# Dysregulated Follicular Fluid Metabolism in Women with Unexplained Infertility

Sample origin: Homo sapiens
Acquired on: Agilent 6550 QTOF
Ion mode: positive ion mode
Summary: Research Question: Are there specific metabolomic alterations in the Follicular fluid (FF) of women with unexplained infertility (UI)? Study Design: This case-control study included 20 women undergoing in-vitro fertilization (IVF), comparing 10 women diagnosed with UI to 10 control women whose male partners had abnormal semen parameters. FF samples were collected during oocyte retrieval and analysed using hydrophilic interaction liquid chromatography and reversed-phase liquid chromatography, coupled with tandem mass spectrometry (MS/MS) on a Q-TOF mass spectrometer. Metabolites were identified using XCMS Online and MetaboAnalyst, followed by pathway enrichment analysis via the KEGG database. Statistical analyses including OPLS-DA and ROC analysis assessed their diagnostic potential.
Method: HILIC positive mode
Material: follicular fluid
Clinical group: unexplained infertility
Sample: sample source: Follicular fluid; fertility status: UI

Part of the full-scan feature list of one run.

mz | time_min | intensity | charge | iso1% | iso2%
412.2090 | 21.28 | 1.6e3 | - | - | -
444.3331 | 21.28 | 1.5e3 | - | - | -
244.2610 | 21.28 | 1.4e3 | - | - | -
761.5819 | 21.28 | 1.3e3 | - | - | -
749.5113 | 21.28 | 1.2e3 | - | - | -
376.1869 | 21.28 | 1.2e3 | - | - | -
487.3565 | 21.34 | 2.4e3 | - | - | -
264.1009 | 21.34 | 1.4e3 | - | - | -
458.3464 | 21.34 | 1.3e3 | - | - | -
703.5334 | 21.34 | 1.3e3 | - | - | -
227.1198 | 21.34 | 1.3e3 | - | - | -
245.0974 | 21.34 | 1.1e3 | - | - | -
276.1036 | 21.43 | 4.2e3 | - | - | -
259.1090 | 21.43 | 1.1e3 | - | - | -
154.0952 | 21.43 | 1.1e3 | - | - | -
135.0886 | 21.43 | 1.1e3 | - | - | -
321.1583 | 21.50 | 1.2e3 | - | - | -
309.1814 | 21.50 | 1.1e3 | - | - | -
356.2819 | 21.50 | 1.0e3 | - | - | -
255.0997 | 21.59 | 5.4e3 | - | - | -
814.3848 | 21.59 | 1.5e3 | - | - | -
258.2767 | 21.59 | 1.4e3 | - | - | -
542.8200 | 21.59 | 1.3e3 | - | - | -
426.9042 | 21.59 | 1.3e3 | - | - | -
252.1195 | 21.59 | 1.2e3 | - | - | -
576.4074 | 21.59 | 1.1e3 | - | - | -
816.3807 | 21.59 | 1.1e3 | - | - | -
110.0347 | 21.66 | 1.4e3 | - | - | -
501.3729 | 21.66 | 1.4e3 | - | - | -
292.0603 | 21.66 | 1.3e3 | - | - | -
308.9905 | 21.75 | 1.5e3 | - | - | -
452.2493 | 21.75 | 1.4e3 | - | - | -
482.2597 | 21.75 | 1.3e3 | - | - | -
214.1181 | 21.75 | 1.1e3 | - | - | -
321.0852 | 21.75 | 1.1e3 | - | - | -
191.1515 | 21.82 | 2.4e3 | - | - | -
416.1729 | 21.82 | 1.9e3 | - | - | -
430.1880 | 21.82 | 1.9e3 | - | - | -
185.1290 | 21.82 | 1.3e3 | - | - | -
351.0580 | 21.82 | 1.1e3 | - | - | -
